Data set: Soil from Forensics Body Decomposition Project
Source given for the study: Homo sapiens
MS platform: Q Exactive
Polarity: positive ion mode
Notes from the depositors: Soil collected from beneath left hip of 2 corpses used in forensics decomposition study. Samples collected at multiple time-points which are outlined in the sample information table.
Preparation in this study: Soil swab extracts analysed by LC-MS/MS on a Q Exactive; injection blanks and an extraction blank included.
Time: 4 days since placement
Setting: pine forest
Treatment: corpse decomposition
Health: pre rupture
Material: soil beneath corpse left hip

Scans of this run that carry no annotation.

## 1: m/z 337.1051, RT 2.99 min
81.0711, 3
83.0866, 2
95.0869, 6
99.0451, 2
109.1023, 2
111.0820, 3
121.1021, 3
149.0710, 12
177.0572, 2
177.1285, 3
231.1397, 2
296.1508, 4
299.0630, 2
337.1049, 100

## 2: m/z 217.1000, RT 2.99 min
131.0874, 9
135.1184, 9
152.1452, 8
155.0723, 8
157.0262, 12
159.1191, 11
172.9544, 23
189.0908, 20
190.9667, 8
194.9433, 100
195.9455, 12
198.1488, 34
199.1544, 11
212.9525, 16

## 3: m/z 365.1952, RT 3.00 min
81.0708, 3
90.9780, 4
95.0868, 4
99.0454, 3
109.0660, 4
119.0868, 3
123.0822, 3
133.1022, 4
159.1194, 3
194.1170, 3
216.1869, 3
347.1883, 9
349.2045, 3
365.1993, 100

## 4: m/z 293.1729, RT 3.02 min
90.9777, 1
93.0708, 3
161.0979, 4
203.1092, 3
221.1171, 8
228.9175, 4
229.0771, 3
230.9143, 2
231.1402, 2
247.0888, 1
249.1512, 3
275.1618, 9
276.1753, 4
293.1714, 100

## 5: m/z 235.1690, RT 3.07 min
95.0870, 13
99.9874, 28
107.0861, 19
117.9977, 19
133.1028, 15
177.0572, 18
179.1092, 22
183.9151, 13
189.0459, 18
201.9253, 20
206.9816, 13
207.0571, 14
213.9259, 76
235.1688, 100

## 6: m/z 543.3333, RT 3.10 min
84.0822, 6
86.0973, 9
89.0610, 4
129.1035, 3
133.0887, 3
140.0691, 7
142.0956, 4
197.8776, 3
233.0813, 4
264.9808, 4
333.0691, 18
408.0192, 3
473.2596, 3
543.3290, 100

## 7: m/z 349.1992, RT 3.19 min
90.9776, 7
107.0866, 5
109.0658, 5
119.0868, 6
121.1023, 6
123.0814, 4
153.0923, 4
159.1184, 5
267.1780, 4
285.1857, 8
331.1962, 11
333.1735, 4
333.2103, 10
349.1979, 100

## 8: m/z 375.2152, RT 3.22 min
86.0976, 2
93.0710, 2
95.0868, 2
107.0867, 2
119.0866, 2
137.0610, 1
145.1026, 1
313.1794, 2
317.0798, 1
331.1530, 2
339.1984, 3
357.2034, 34
358.2129, 9
375.2145, 100

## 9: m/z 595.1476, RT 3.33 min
91.0579, 26
119.0508, 7
147.0440, 100
148.0473, 10
285.0139, 13
286.0150, 7
287.0078, 10
287.0549, 22
291.0911, 7
299.0612, 18
300.0677, 8
355.0702, 13
356.0705, 11
357.0676, 14

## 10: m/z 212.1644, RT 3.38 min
81.0705, 25
83.0861, 34
88.0763, 20
93.0703, 26
95.0870, 16
107.0859, 25
109.1014, 16
111.0807, 15
121.1028, 19
149.1324, 57
149.9404, 14
166.1590, 67
167.1429, 19
212.1677, 100

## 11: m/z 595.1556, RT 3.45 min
91.0579, 21
147.0444, 10
167.0579, 5
239.0989, 6
285.0098, 8
286.0150, 5
287.0127, 4
299.0612, 12
300.0666, 7
309.0731, 100
310.0768, 22
355.0692, 11
356.0707, 9
357.0689, 10

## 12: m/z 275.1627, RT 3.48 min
86.0072, 5
95.0869, 4
99.9875, 8
117.9990, 4
132.0131, 13
144.0444, 100
145.0480, 8
168.9931, 6
210.2215, 10
210.9537, 5
213.1675, 4
231.1768, 4
235.1726, 5
275.1620, 60

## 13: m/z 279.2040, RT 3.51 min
80.9492, 9
81.0710, 3
84.9610, 10
95.0870, 7
107.0505, 3
107.0865, 3
109.1024, 4
133.1025, 3
149.0233, 100
150.0285, 9
195.0625, 11
200.9208, 3
219.0600, 8
256.9107, 3

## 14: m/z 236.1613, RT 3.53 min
81.0704, 23
95.0869, 18
105.0350, 22
107.0868, 19
109.1027, 16
121.1029, 18
137.0977, 18
149.0978, 19
177.0569, 15
179.1068, 28
183.9124, 22
201.9258, 15
213.9227, 76
219.1742, 100

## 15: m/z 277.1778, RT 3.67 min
80.9492, 14
95.0869, 6
107.0866, 4
109.1029, 6
149.0233, 61
213.9226, 19
215.0788, 6
219.0613, 7
231.9348, 5
235.1692, 9
236.1669, 10
254.9144, 6
261.1529, 5
277.1773, 100

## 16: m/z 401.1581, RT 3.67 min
81.0348, 4
91.0558, 4
111.0456, 3
119.0493, 100
120.0527, 11
129.0564, 4
265.1111, 3

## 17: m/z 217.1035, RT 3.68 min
81.0713, 3
95.0872, 3
144.0463, 9
145.1031, 3
155.0720, 3
157.0281, 3
159.1193, 4
170.1930, 3
172.1355, 3
172.9541, 8
190.9555, 3
194.9436, 15
203.1462, 3
217.1045, 100

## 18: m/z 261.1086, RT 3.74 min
84.9606, 16
90.9781, 29
95.0867, 11
118.0876, 8
120.0824, 34
122.0823, 20
145.1024, 10
149.0252, 34
189.0923, 12
198.0822, 9
214.2164, 100
238.9336, 32
245.1170, 95
256.9435, 10

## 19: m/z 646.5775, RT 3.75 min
86.0980, 22
89.0609, 24
140.0701, 100
148.9339, 19
200.2395, 79
299.3477, 24
437.6698, 23
488.1644, 21
598.8680, 25
603.3572, 24

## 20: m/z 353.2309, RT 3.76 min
81.0712, 2
91.0580, 3
95.0865, 1
124.0886, 2
140.0683, 4
148.0889, 2
230.1397, 10
231.1462, 2
285.0108, 3
308.8988, 3
321.0817, 2
336.2894, 10
337.2951, 1
353.2296, 100

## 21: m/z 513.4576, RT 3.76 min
145.0284, 4
177.0546, 18
200.2372, 100
201.2406, 18

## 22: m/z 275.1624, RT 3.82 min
81.0712, 16
84.9611, 12
93.0714, 13
95.0870, 14
99.9874, 19
107.0869, 15
109.1028, 12
117.9991, 14
119.0872, 13
135.1189, 13
211.9874, 18
229.9980, 14
235.1731, 17
275.1663, 100

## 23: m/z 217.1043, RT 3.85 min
80.9491, 2
105.0713, 3
107.0870, 5
154.9438, 3
157.0283, 3
159.1190, 6
172.1355, 4
172.9537, 9
173.0824, 1
182.0254, 3
194.9433, 15
196.0236, 3
199.1501, 2
217.1045, 100

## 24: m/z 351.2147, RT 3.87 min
90.9775, 5
93.0714, 7
95.0870, 7
109.1026, 7
121.1027, 7
148.0886, 7
230.1396, 34
247.1711, 6
269.1944, 9
271.2094, 7
287.2053, 10
317.2156, 7
333.2096, 9
351.2146, 100

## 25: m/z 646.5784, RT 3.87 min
124.9247, 27
140.0703, 100
165.0915, 28
200.2390, 25
224.9372, 25
603.3593, 37
629.3710, 42

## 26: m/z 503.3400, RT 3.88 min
95.0870, 35
107.0869, 34
133.1027, 30
140.0700, 43
147.1185, 31
159.1189, 35
167.0577, 40
173.1351, 32
187.1503, 30
281.1942, 30
299.0616, 50
439.3267, 44
457.3301, 100
458.3455, 35

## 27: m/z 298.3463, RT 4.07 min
87.0453, 15
89.0603, 25
95.0871, 15
109.1027, 15
133.0876, 15
145.1029, 30
159.1186, 17
186.2216, 100
187.2273, 16
197.1354, 19
211.1512, 21
253.1948, 81
254.2020, 16
283.1798, 17

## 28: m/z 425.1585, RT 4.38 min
81.0712, 3
90.9780, 1
93.0710, 1
95.0870, 4
107.0864, 1
109.1025, 2
145.1024, 1
148.0617, 1
149.0463, 2
159.1184, 1
167.0578, 14
175.1499, 1
220.9364, 1
425.1568, 100

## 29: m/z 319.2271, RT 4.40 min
109.1027, 27
123.1169, 25
133.1029, 16
147.1167, 20
151.1116, 22
163.1116, 12
193.1251, 16
199.1480, 15
255.2105, 64
256.2139, 15
273.2209, 100
274.2242, 26
275.2125, 12
301.2158, 43

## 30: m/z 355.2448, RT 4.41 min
81.0712, 1
84.0822, 2
90.9779, 1
91.0581, 3
95.0871, 1
109.1027, 1
123.1180, 1
150.0774, 14
151.0814, 2
259.1676, 1
285.0149, 1
308.9057, 1
339.2002, 1
355.2449, 100

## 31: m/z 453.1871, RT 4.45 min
95.0867, 2
107.0869, 2
119.0867, 2
140.0699, 11
147.1186, 2
184.0757, 2
195.0655, 2
281.1044, 4
301.1398, 3
319.1154, 3
367.1385, 1
413.2662, 20
414.2773, 3
453.1872, 100

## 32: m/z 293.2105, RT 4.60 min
81.0704, 59
93.0703, 55
95.0859, 58
107.0494, 67
107.0859, 36
121.1014, 41
133.1011, 40
135.1184, 34
147.1169, 30
163.1116, 100
177.1272, 36
229.1950, 43
275.2003, 98
293.2145, 78

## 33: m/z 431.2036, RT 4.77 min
83.0504, 2
105.0714, 3
107.0870, 4
119.0856, 12
129.0563, 3
133.0648, 100
134.0681, 11
135.0803, 5
151.0774, 2
279.1223, 4
297.1392, 2
331.1297, 4
387.1943, 2

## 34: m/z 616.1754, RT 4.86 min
95.0865, 1
185.1557, 2
200.2370, 5
201.2410, 4
498.1486, 10
499.1511, 5
557.0797, 1
557.1629, 48
558.1656, 21
559.1693, 3
616.1763, 100

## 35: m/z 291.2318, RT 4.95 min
81.0704, 30
93.0703, 32
95.0859, 50
97.1016, 34
99.0808, 45
107.0858, 41
109.1014, 34
121.1013, 47
135.1168, 77
149.1324, 100
151.1116, 23
193.1221, 32
209.1567, 22
237.0754, 29

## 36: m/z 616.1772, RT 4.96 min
109.1025, 1
140.0695, 1
167.0353, 1
185.0980, 1
200.2370, 2
271.0644, 2
498.1490, 11
499.1513, 5
557.0800, 2
557.1630, 49
558.1661, 24
559.1677, 4
616.1763, 100

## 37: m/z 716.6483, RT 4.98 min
81.0709, 25
83.0504, 14
93.0712, 17
95.0865, 23
107.0867, 17
109.0658, 14
119.0869, 14
135.0820, 14
270.3155, 100
297.1888, 14
299.2050, 15
315.2001, 31
437.1972, 14
438.2008, 20

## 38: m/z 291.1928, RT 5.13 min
81.0705, 4
93.0703, 3
95.0495, 3
95.0860, 5
107.0858, 3
109.1014, 4
121.1013, 3
125.0962, 3
133.1012, 3
135.1168, 3
149.0961, 3
275.2003, 6
276.0965, 100
291.1929, 41

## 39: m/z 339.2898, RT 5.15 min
81.0705, 85
83.0861, 76
84.0450, 24
93.0703, 40
95.0860, 100
97.1017, 67
102.0553, 28
107.0871, 38
109.1015, 73
121.1014, 53
123.1185, 27
135.1168, 44
149.1325, 27
323.1980, 32

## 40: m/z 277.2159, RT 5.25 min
79.0548, 51
81.0704, 84
93.0703, 100
95.0859, 73
99.0808, 38
105.0702, 29
107.0858, 73
109.1014, 35
121.1013, 81
133.1028, 28
135.1168, 89
149.0232, 38
149.1324, 31
179.1429, 96

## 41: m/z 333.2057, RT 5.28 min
81.0704, 34
93.0703, 18
95.0860, 39
107.0857, 21
109.1015, 32
119.0872, 20
121.1028, 22
133.1014, 20
269.1897, 49
271.2050, 20
287.2002, 59
293.2080, 29
315.1960, 43
333.2101, 100

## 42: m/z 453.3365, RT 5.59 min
95.0859, 85
107.0858, 50
109.1014, 62
119.0857, 52
121.1013, 48
133.1012, 73
159.1167, 63
161.1324, 50
173.1324, 100
187.1480, 48
189.1636, 73
201.1636, 97
407.3309, 55
437.3410, 76

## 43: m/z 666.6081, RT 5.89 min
95.0870, 3
153.0032, 12
155.0189, 22
171.0137, 100
172.0163, 11
173.0135, 3
253.1993, 3
311.1995, 4
329.2155, 3
391.3053, 17
392.3082, 6
407.3006, 3
643.5864, 12
644.5902, 7

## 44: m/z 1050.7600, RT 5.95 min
81.0713, 22
95.0873, 32
107.0872, 26
111.0821, 18
121.1031, 30
131.0874, 18
133.1030, 24
147.1192, 21
301.2522, 23
329.2472, 43
347.2646, 34
361.2806, 34
379.2839, 100
397.2946, 22

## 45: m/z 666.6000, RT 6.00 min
153.0031, 11
155.0189, 20
171.0138, 100
172.0163, 11
173.0134, 3
173.1323, 5
253.1946, 6
313.2158, 3
327.1949, 3
391.3054, 18
392.3074, 6
407.3008, 4
643.5867, 13
644.5889, 8

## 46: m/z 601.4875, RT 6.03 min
197.0116, 17
198.9908, 12
213.0064, 33
214.9855, 43
215.9855, 7
229.0012, 100
230.0013, 17
230.9801, 8
232.9962, 23
247.0117, 33
248.9898, 9
267.0898, 9
281.1054, 9
601.4861, 64

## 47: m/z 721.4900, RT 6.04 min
77.0423, 12
79.0217, 6
83.0861, 8
91.0579, 53
93.0371, 14
105.0735, 23
129.1097, 7
133.1044, 18
147.1199, 100
148.1220, 7
161.1353, 10
165.1326, 7
217.1981, 27
231.2139, 14

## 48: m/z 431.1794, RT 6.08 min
81.0712, 4
95.0859, 6
109.1026, 4
155.0192, 6
171.0138, 26
172.0163, 5
173.0134, 4
197.0146, 4
213.0097, 4
214.9892, 5
229.0013, 14
247.0162, 5
407.3084, 4
431.1784, 100

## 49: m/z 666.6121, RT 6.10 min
81.0703, 2
95.0860, 2
109.1016, 2
153.0033, 11
155.0189, 22
156.0208, 2
171.0138, 100
172.0164, 10
173.0135, 3
391.3055, 16
392.3080, 6
407.3005, 3
643.5875, 12
644.5895, 7

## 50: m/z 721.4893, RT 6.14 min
75.0274, 7
77.0423, 14
83.0861, 7
91.0578, 65
93.0381, 14
105.0734, 24
119.0891, 7
133.1044, 17
147.1198, 100
148.1240, 8
161.1356, 9
165.1330, 7
217.1981, 24
231.2134, 11

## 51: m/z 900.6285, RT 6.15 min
147.1198, 22
213.0066, 18
214.9854, 19
229.0011, 53
230.0012, 11
247.0160, 16
254.9635, 14
255.0031, 14
267.0888, 14
281.1052, 15
325.0770, 16
433.2980, 100
434.2997, 37
579.3777, 12

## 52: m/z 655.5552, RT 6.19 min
81.0704, 8
95.0870, 7
97.1027, 3
109.1027, 5
153.0033, 15
155.0189, 19
171.0138, 100
172.0163, 11
173.0134, 5
185.0295, 4
325.2548, 4
407.3002, 26
408.3027, 8
637.5429, 4

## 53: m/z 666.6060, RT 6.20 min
153.0031, 11
155.0189, 20
171.0138, 100
172.0163, 10
173.0134, 3
391.3054, 16
392.3075, 6
407.3002, 4
643.5869, 13
644.5891, 8

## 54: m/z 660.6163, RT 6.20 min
95.0872, 4
153.0031, 15
155.0189, 19
171.0137, 100
172.0165, 13
173.0134, 4
283.2677, 11
311.2993, 4
391.3053, 19
392.3078, 6
407.3085, 4
643.5877, 27
644.5905, 19
645.6046, 4

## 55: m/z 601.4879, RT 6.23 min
197.0115, 17
198.9907, 12
213.0063, 31
214.9855, 42
229.0012, 100
230.0012, 17
230.9801, 8
232.9961, 23
247.0117, 31
248.9899, 9
267.0893, 8
281.1052, 10
301.2156, 11
601.4862, 55

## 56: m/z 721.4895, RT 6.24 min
75.0267, 8
77.0424, 12
83.0861, 10
91.0579, 62
93.0371, 18
105.0733, 26
129.1096, 6
133.1044, 17
147.1199, 100
148.1223, 8
161.1352, 9
165.1304, 8
217.1982, 29
231.2139, 13

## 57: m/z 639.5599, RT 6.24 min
81.0705, 3
83.0860, 4
95.0859, 5
97.1016, 4
153.0053, 13
155.0189, 19
171.0138, 100
172.0165, 10
341.2088, 5
389.2979, 3
407.3005, 18
408.3030, 7
599.4288, 4
639.5566, 17

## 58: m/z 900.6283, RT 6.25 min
147.1197, 20
213.0065, 14
214.9856, 15
229.0014, 45
247.0159, 10
254.9623, 13
267.0899, 10
281.1054, 10
325.0768, 12
409.1732, 10
433.2980, 100
434.3002, 33
435.2999, 9
579.3748, 13

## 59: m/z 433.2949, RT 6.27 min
85.1026, 11
98.9845, 100
149.0233, 12
197.0114, 16
213.0066, 24
214.9856, 35
229.0012, 84
230.0008, 16
232.9964, 19
247.0120, 31
267.0899, 16
281.1058, 14
283.0895, 12
433.2984, 47

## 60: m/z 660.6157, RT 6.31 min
153.0033, 13
155.0189, 19
170.9936, 3
171.0138, 100
172.0163, 12
173.0137, 4
283.2626, 10
391.3053, 17
392.3070, 6
407.2993, 4
447.3541, 2
643.5872, 30
644.5900, 22
645.5877, 5

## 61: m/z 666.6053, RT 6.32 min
153.0031, 11
155.0188, 20
156.0210, 2
171.0137, 100
172.0163, 11
173.0136, 3
391.3055, 15
392.3076, 6
407.2997, 4
643.5869, 11
644.5897, 7
645.5925, 2

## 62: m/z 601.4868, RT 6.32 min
197.0114, 18
198.9909, 12
213.0063, 30
214.9855, 41
229.0012, 100
230.0013, 18
230.9798, 7
232.9961, 23
247.0116, 34
248.9897, 10
267.0894, 9
281.1049, 10
283.0834, 7
601.4857, 57

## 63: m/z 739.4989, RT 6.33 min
171.0138, 12
197.0114, 13
213.0063, 22
214.9855, 34
229.0012, 79
230.0014, 13
232.9961, 14
247.0116, 21
267.0896, 16
281.1050, 17
283.0837, 13
307.2116, 17
433.2979, 100
434.2995, 41

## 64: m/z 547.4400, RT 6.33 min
81.0711, 11
83.0867, 8
95.0860, 17
97.1022, 7
109.1027, 11
121.1025, 11
143.0179, 19
209.0477, 100
210.0478, 18
211.0480, 5
293.1411, 19
294.1448, 7
329.2189, 10
547.4473, 21

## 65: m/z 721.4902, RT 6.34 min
75.0266, 10
77.0423, 16
83.0861, 10
91.0578, 61
93.0371, 15
105.0733, 26
119.0889, 8
133.1044, 19
147.1199, 100
148.1227, 10
161.1355, 9
165.1302, 9
217.1980, 24
231.2140, 15

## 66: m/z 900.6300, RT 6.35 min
91.0580, 12
147.1197, 20
213.0062, 16
214.9854, 16
229.0011, 48
247.0124, 13
254.9628, 12
267.0945, 13
281.1053, 15
325.0768, 14
409.1704, 10
433.2981, 100
434.3003, 38
579.3750, 13

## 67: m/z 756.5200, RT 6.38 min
91.0580, 10
167.0550, 10
213.0067, 15
214.9889, 15
229.0013, 51
230.0020, 11
247.0157, 13
267.0900, 12
281.1054, 15
299.0666, 13
307.2115, 14
433.2977, 100
434.3002, 43
435.2975, 12

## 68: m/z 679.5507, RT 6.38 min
83.0865, 2
95.0868, 3
109.1024, 2
383.1470, 4
439.2014, 9
495.2653, 20
496.2786, 4
551.3270, 6
552.3380, 2
607.3915, 10
608.3981, 2
663.4650, 5
664.4637, 2
679.5494, 100

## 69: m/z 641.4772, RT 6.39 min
153.0031, 10
155.0188, 15
171.0137, 79
172.0163, 17
173.0132, 15
213.0094, 14
214.9853, 19
229.0012, 49
233.0002, 10
247.0120, 11
407.3004, 10
601.4858, 79
602.4887, 24
641.4762, 100

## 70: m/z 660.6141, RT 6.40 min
153.0032, 15
155.0189, 19
171.0138, 100
172.0166, 10
173.0137, 4
283.2628, 6
391.3054, 21
392.3078, 5
407.3015, 4
408.3112, 2
447.3554, 3
643.5875, 31
644.5899, 23
645.5892, 5

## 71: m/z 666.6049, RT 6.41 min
153.0032, 11
155.0189, 20
171.0138, 100
172.0162, 11
172.9955, 2
173.0134, 3
391.3054, 16
392.3082, 6
407.3005, 3
643.5873, 12
644.5899, 7

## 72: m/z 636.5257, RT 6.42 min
171.0143, 15
197.0144, 13
213.0095, 20
214.9858, 32
229.0012, 79
230.0011, 14
233.0001, 16
247.0115, 18
281.1102, 11
395.3663, 28
413.3778, 16
601.4853, 100
602.4879, 75
603.4865, 19

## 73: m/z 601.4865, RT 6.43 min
197.0114, 19
198.9908, 14
213.0063, 30
214.9855, 43
229.0012, 100
230.0014, 17
230.9800, 9
232.9961, 24
247.0117, 33
248.9899, 9
267.0894, 9
281.1053, 9
283.0830, 6
601.4858, 59

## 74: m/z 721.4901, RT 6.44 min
75.0274, 7
77.0424, 14
83.0862, 6
91.0578, 65
93.0371, 17
105.0734, 24
129.1095, 6
133.1042, 15
147.1198, 100
148.1239, 8
161.1355, 9
165.1308, 7
217.1980, 32
231.2137, 13

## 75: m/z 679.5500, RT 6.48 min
95.0868, 2
121.1025, 1
171.0160, 1
383.1465, 4
439.2023, 7
495.2669, 10
496.2720, 3
551.3298, 6
552.3412, 1
607.3895, 6
608.4045, 1
663.4637, 4
664.4689, 1
679.5487, 100

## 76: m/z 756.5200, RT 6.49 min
91.0579, 9
213.0063, 15
214.9855, 18
229.0012, 43
247.0158, 14
267.0893, 8
281.1100, 12
297.0999, 9
299.0671, 20
307.2115, 20
359.0278, 10
433.2977, 100
434.2995, 44
435.2988, 8

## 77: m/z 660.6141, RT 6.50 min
130.1608, 3
136.0633, 2
153.0053, 15
155.0190, 19
170.9937, 3
171.0137, 100
172.0164, 11
173.0135, 4
391.3052, 19
392.3083, 7
407.3011, 4
643.5876, 34
644.5893, 24
645.5916, 6

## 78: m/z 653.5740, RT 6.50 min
81.0705, 6
95.0870, 7
109.1027, 5
153.0053, 14
155.0188, 19
167.0190, 9
169.0369, 12
171.0138, 100
185.0294, 48
186.0332, 5
407.3005, 28
411.3630, 7
637.5434, 5
653.5717, 93

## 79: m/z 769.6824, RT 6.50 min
197.0111, 15
198.9910, 11
213.0062, 31
214.9856, 41
215.9849, 7
229.0012, 100
230.0014, 17
230.9794, 7
232.9965, 24
247.0118, 33
248.9937, 8
281.1077, 6
433.2978, 8
769.6827, 48

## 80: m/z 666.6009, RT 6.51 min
153.0032, 11
155.0189, 22
156.0211, 2
171.0138, 100
172.0163, 11
172.9956, 2
173.0135, 2
391.3055, 18
392.3077, 6
407.3004, 4
447.3474, 2
643.5870, 13
644.5892, 9
645.5917, 2

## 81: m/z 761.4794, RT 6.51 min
81.0710, 2
91.0587, 3
95.0870, 3
100.1136, 4
109.1023, 2
171.0153, 2
225.0469, 4
227.0251, 3
255.0022, 4
268.9820, 2
270.9965, 3
299.0658, 2
301.0622, 1
761.4808, 100

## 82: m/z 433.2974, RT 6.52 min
98.9846, 100
197.0116, 8
198.9908, 7
213.0063, 16
214.9857, 24
229.0013, 60
230.0019, 9
232.9966, 14
247.0116, 19
248.9954, 7
267.0900, 10
281.1101, 10
283.0893, 7
433.2968, 22

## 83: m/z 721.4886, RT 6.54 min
75.0274, 8
77.0423, 17
79.0216, 6
83.0861, 10
91.0578, 65
93.0380, 15
105.0733, 24
119.0890, 6
133.1060, 18
147.1199, 100
148.1227, 9
161.1353, 7
217.1983, 27
231.2135, 14

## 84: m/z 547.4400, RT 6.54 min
81.0712, 4
109.1022, 5
121.1024, 4
135.1184, 3
209.0477, 100
210.0519, 17
211.0469, 5
293.1457, 13
294.1468, 5
447.3565, 4
507.3899, 5
511.4999, 3
521.6047, 3
547.4436, 35

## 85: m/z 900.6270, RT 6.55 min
147.1196, 15
213.0062, 16
214.9892, 18
229.0013, 50
240.9872, 11
247.0123, 12
254.9622, 14
267.0894, 12
281.1051, 12
325.0774, 16
409.1694, 10
433.2978, 100
434.2990, 32
579.3786, 11

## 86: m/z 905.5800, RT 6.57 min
84.9780, 1
91.0587, 1
100.0198, 1
204.9526, 1
257.2383, 1
267.1326, 1
456.7904, 1
631.6876, 1
662.5479, 1
742.3812, 1
905.5791, 100

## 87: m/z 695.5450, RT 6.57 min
79.0509, 1
89.0608, 1
95.0872, 1
171.0164, 6
200.2394, 2
461.1986, 1
479.1147, 1
545.6852, 1
563.8925, 1
569.4626, 1
677.5477, 7
678.5317, 2
695.5429, 100

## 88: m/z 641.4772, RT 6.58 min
155.0211, 3
171.0163, 15
172.0166, 3
173.0130, 4
197.0149, 2
213.0064, 4
214.9855, 5
229.0051, 14
233.0000, 3
247.0122, 4
407.3081, 2
601.4854, 15
602.4911, 4
641.4774, 100

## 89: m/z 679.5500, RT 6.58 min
95.0868, 1
383.1453, 1
439.2045, 3
495.2646, 4
496.2762, 1
551.3389, 2
607.3907, 2
663.4669, 2
679.5484, 100

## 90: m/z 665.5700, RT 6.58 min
153.0032, 12
155.0189, 21
171.0138, 100
172.0133, 6
391.3055, 19
392.3069, 3
407.3009, 3
643.5879, 16
644.5903, 6
665.5704, 21

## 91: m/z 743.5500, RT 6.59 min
83.0865, 3
95.0866, 4
109.1025, 3
225.0453, 5
227.0236, 4
229.0043, 7
231.0012, 6
254.9640, 4
270.3172, 3
311.2627, 3
434.3048, 3
435.3050, 6
436.3087, 8
743.5500, 100
